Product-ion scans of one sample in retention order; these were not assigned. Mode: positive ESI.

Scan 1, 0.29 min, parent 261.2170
60.0810 [2]
84.0807 [3]
104.1070 [100]
114.0664 [2]
122.9241 [2]
124.9224 [48]
140.0820 [3]
144.1015 [2]
156.1017 [4]
192.9996 [2]
220.8972 [2]

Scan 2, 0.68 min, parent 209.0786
55.0183 [11]
70.0654 [8]
87.0444 [10]
149.0596 [14]
149.1081 [16]
177.0549 [19]
191.1185 [29]
203.9393 [25]
209.0778 [100]

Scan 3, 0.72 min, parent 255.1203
84.0804 [6]
86.8888 [6]
134.0966 [9]
141.8537 [6]
146.0971 [8]
175.0956 [10]
223.2224 [6]
255.1194 [100]

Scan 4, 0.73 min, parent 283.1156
84.0808 [9]
88.9554 [7]
121.0283 [15]
124.0256 [7]
169.0357 [13]
283.1155 [100]

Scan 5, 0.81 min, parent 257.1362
57.0702 [8]
60.9974 [5]
123.0088 [7]
140.0678 [18]
257.1351 [100]

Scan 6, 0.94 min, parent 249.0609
53.9447 [6]
56.9649 [8]
113.0344 [16]
197.0119 [32]
215.0232 [11]
249.0604 [100]

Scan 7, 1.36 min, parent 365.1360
126.8561 [5]
177.0545 [16]
177.1375 [5]
253.0327 [4]
324.9904 [5]
365.1359 [100]

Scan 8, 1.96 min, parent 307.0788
70.0656 [3]
105.0336 [5]
145.0287 [4]
147.8612 [3]
177.0552 [13]
220.0976 [3]
255.2228 [3]
307.0786 [100]

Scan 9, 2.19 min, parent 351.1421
70.0657 [9]
84.0809 [7]
145.0283 [6]
153.8211 [6]
175.1188 [9]
177.0544 [29]
192.0650 [6]
272.7696 [8]
277.8048 [7]
301.7998 [7]
351.1410 [100]

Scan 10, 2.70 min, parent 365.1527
91.0541 [9]
119.0490 [51]
120.0569 [39]
145.0283 [7]
146.0361 [10]
219.0803 [2]
237.0909 [2]
247.0751 [4]
265.0857 [100]
290.0813 [2]
291.0648 [7]
322.1432 [2]
347.1388 [4]
348.1229 [4]

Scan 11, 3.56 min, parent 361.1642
107.0490 [16]
121.0647 [13]
129.0699 [10]
137.0597 [11]
151.0753 [22]
153.0547 [14]
157.0645 [14]
161.0596 [25]
161.0961 [9]
163.0753 [23]
165.0908 [12]
167.0702 [60]
175.0756 [10]
177.0906 [10]
181.0857 [100]
189.0909 [76]
197.0958 [8]
207.1011 [11]
225.0914 [17]
253.0863 [12]
257.1172 [18]
283.0964 [13]
283.1327 [10]
285.1123 [30]
315.1226 [20]
317.1377 [14]
343.1520 [10]
361.1622 [50]

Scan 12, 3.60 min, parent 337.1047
70.0654 [3]
81.0700 [4]
93.0699 [2]
95.0855 [2]
99.0441 [2]
99.0805 [2]
107.0854 [2]
109.0647 [4]
119.0853 [2]
121.1016 [2]
123.0804 [2]
125.0961 [4]
133.1013 [2]
135.0813 [2]
149.0954 [2]
151.0392 [2]
153.0918 [2]
163.1122 [2]
175.1113 [2]
176.0705 [4]
177.0740 [2]
181.0850 [2]
195.0281 [3]
221.0782 [3]
253.1423 [2]
293.1716 [2]
319.1917 [3]
337.1046 [100]

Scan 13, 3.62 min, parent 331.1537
91.0543 [11]
95.0491 [8]
99.0439 [13]
109.1012 [12]
119.0493 [13]
121.0646 [8]
129.0696 [11]
137.0596 [64]
147.1166 [9]
149.0594 [15]
151.0752 [100]
157.0647 [12]
161.0596 [14]
161.0963 [9]
163.0754 [25]
175.0755 [8]
189.0907 [39]
195.0804 [14]
221.0957 [11]
223.0755 [11]
227.1067 [42]
253.0854 [12]
253.1232 [15]
255.1013 [35]
285.1129 [23]
287.1274 [44]
313.1418 [10]
331.1517 [60]

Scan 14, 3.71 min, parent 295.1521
67.0545 [9]
79.0544 [8]
81.0337 [10]
81.0701 [15]
93.0699 [15]
95.0855 [16]
99.0803 [10]
101.0596 [10]
105.0700 [8]
107.0854 [15]
109.1012 [14]
111.0804 [8]
121.1012 [12]
125.0598 [14]
125.0960 [15]
127.1115 [8]
133.1013 [10]
145.1012 [8]
151.0389 [17]
151.1118 [23]
153.0910 [10]
163.1115 [9]
167.1066 [13]
195.1011 [8]
209.1172 [22]
277.1805 [15]
277.2165 [14]
295.1523 [100]

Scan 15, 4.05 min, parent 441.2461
84.0807 [3]
109.1009 [2]
145.0284 [20]
177.0546 [100]
248.1277 [4]
265.1547 [26]
423.2385 [3]
441.2484 [69]

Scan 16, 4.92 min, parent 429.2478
55.0547 [25]
67.0545 [17]
69.0338 [9]
69.0702 [31]
79.0543 [13]
81.0699 [33]
83.0492 [9]
83.0856 [24]
93.0700 [25]
95.0855 [19]
97.0648 [14]
97.1012 [100]
107.0855 [24]
111.1168 [10]
121.1011 [66]
125.0960 [99]
135.0803 [10]
139.1116 [90]
143.1067 [10]
149.0963 [11]
153.0910 [8]
171.1014 [11]
189.1120 [64]
203.1273 [62]
227.1275 [28]
241.1437 [24]
411.2395 [17]
429.2455 [65]

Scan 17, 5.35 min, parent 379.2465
67.0545 [4]
69.0338 [3]
71.0493 [4]
79.0543 [3]
81.0700 [7]
93.0700 [5]
95.0854 [6]
99.0441 [4]
99.0805 [3]
105.0700 [3]
107.0855 [6]
109.1011 [3]
121.1010 [6]
125.0597 [3]
125.0961 [7]
131.0853 [3]
133.1007 [5]
135.1169 [3]
147.1166 [3]
149.0960 [4]
151.1118 [4]
173.1326 [5]
209.1174 [5]
259.1687 [4]
306.2981 [6]
333.3089 [6]
361.2374 [5]
379.2452 [100]

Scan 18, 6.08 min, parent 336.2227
57.0703 [3]
67.0543 [3]
69.0699 [3]
71.0856 [3]
79.0547 [3]
81.0697 [7]
85.1012 [2]
89.0597 [5]
93.0695 [2]
95.0855 [6]
100.9353 [2]
107.0853 [3]
109.0648 [3]
109.1009 [5]
121.1015 [3]
130.0655 [3]
149.1325 [3]
176.0706 [5]
181.0833 [4]
282.9567 [2]
318.2095 [4]
336.2221 [100]

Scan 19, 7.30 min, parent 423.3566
57.0703 [2]
134.9838 [3]
152.9946 [22]
162.9789 [22]
180.9894 [100]
198.9999 [6]
237.0520 [13]
293.1147 [3]
311.1251 [4]

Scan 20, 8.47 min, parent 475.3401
95.0850 [4]
95.9951 [4]
107.0859 [5]
121.0650 [5]
165.0523 [5]
195.0990 [100]
303.2293 [6]
334.8175 [4]
349.2715 [16]

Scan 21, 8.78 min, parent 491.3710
80.0816 [7]
154.0156 [7]
163.9392 [7]
225.1116 [10]
235.0934 [17]
235.1306 [26]
491.3748 [100]

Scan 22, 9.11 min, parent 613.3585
95.0860 [6]
153.0922 [7]
179.0339 [30]
207.0288 [20]
223.0239 [22]
225.0397 [42]
251.0183 [22]
269.0277 [15]
297.0242 [100]
315.0341 [47]
319.2260 [8]
339.1906 [8]
357.2039 [19]
380.8595 [7]

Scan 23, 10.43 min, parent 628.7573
57.0339 [3]
59.0496 [9]
82.0733 [3]
101.9485 [4]
104.0931 [4]
298.9644 [4]
395.3087 [4]
427.4319 [4]
468.3106 [4]
469.9304 [4]
628.7578 [100]

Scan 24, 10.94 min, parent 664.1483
59.0496 [25]
61.9861 [6]
68.9038 [6]
71.0903 [6]
95.9798 [5]
105.9128 [6]
267.1199 [100]
351.7306 [6]
629.9532 [9]

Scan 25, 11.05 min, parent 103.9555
62.9295 [100]
91.8695 [3]

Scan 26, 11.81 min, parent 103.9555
58.0656 [3]
60.0812 [26]
62.9294 [100]

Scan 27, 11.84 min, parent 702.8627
90.9766 [45]
158.9639 [51]
226.9513 [100]
294.9386 [4]
362.9258 [16]
430.9140 [3]

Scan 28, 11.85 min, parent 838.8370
90.9765 [30]
158.9639 [38]
226.9513 [100]
294.9392 [4]
304.9622 [2]
353.0594 [2]
362.9252 [24]
430.9130 [14]
511.8037 [2]
696.8618 [2]
784.4774 [2]

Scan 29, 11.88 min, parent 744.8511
64.9777 [44]
90.9769 [4]
102.9377 [3]
132.1613 [3]
158.9641 [4]
200.9521 [100]
204.1615 [3]
221.7578 [2]
226.9514 [4]
238.2977 [2]
289.7178 [3]
336.9278 [23]
403.1314 [3]
404.9148 [6]

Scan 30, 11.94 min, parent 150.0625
51.9405 [7]
67.9352 [58]
68.9352 [2]
68.9430 [8]
83.9304 [1]
85.9455 [6]
96.0522 [2]
102.9478 [2]
103.9560 [5]
105.0335 [20]
106.0368 [60]
117.9349 [2]
118.9431 [9]
119.9510 [4]
121.9664 [3]
122.0192 [3]
122.9643 [4]
126.9719 [32]
128.9510 [8]
128.9633 [2]
131.9511 [3]
140.9511 [39]
141.9504 [2]
141.9599 [1]
144.9825 [26]
146.9743 [12]
150.0632 [100]

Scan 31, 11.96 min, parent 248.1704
57.9353 [35]
57.9779 [3]
84.9597 [7]
86.9735 [4]
124.0870 [100]
125.0907 [95]
149.0905 [4]
181.8894 [4]
182.8877 [20]
197.8760 [7]
198.8823 [5]
199.8913 [17]
200.8982 [14]
204.8716 [8]
208.8830 [10]
209.8835 [30]
216.8948 [12]
217.9018 [29]
224.9281 [6]
226.8756 [22]
226.8972 [8]
227.8945 [46]
228.8957 [5]
244.8890 [73]

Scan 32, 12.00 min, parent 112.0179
70.9421 [100]
71.9405 [5]
88.0043 [3]
88.9524 [93]
89.0019 [34]
97.0095 [3]
98.0072 [22]
106.9629 [32]

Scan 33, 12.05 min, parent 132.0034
60.0812 [3]
62.9295 [73]
72.9374 [100]
73.0286 [6]
80.9930 [2]
88.0042 [31]
89.0020 [14]
90.9032 [51]
90.9477 [92]
97.0093 [25]
98.0072 [9]
99.0032 [43]
100.0242 [4]
103.9554 [5]
108.9138 [9]
108.9582 [34]
113.9636 [73]
115.9640 [4]
117.9602 [3]
121.9661 [59]
122.0192 [78]
126.9243 [5]

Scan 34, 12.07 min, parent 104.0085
60.9868 [4]
62.9294 [51]
78.9972 [13]
97.0076 [100]
99.0032 [10]

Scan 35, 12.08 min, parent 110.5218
68.9353 [2]
72.9373 [3]
77.9989 [11]
87.0041 [100]
88.0042 [10]
90.9477 [5]
96.0093 [9]
97.0095 [6]
108.9583 [3]

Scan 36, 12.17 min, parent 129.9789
70.9420 [9]
71.9295 [3]
77.9988 [8]
78.9972 [2]
86.0064 [5]
87.0041 [100]
88.9082 [2]
88.9525 [24]
96.0093 [12]
97.0076 [22]
106.9630 [7]
107.9503 [3]
111.9681 [10]
113.9636 [20]
118.9674 [5]
120.0239 [5]
124.9734 [4]
125.9610 [5]
129.9788 [5]

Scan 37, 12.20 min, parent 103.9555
58.0656 [3]
60.9869 [3]
62.9295 [21]
78.9972 [12]
97.0076 [100]
99.0032 [10]

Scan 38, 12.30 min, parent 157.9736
55.9349 [5]
78.9971 [4]
97.0076 [37]
106.9919 [33]
111.9681 [2]
112.1123 [3]
116.9609 [3]
125.0025 [100]
134.9719 [5]
135.9457 [3]
148.0185 [3]
152.9976 [3]

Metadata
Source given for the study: environmental samples
Acquired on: Q Exactive
Preparation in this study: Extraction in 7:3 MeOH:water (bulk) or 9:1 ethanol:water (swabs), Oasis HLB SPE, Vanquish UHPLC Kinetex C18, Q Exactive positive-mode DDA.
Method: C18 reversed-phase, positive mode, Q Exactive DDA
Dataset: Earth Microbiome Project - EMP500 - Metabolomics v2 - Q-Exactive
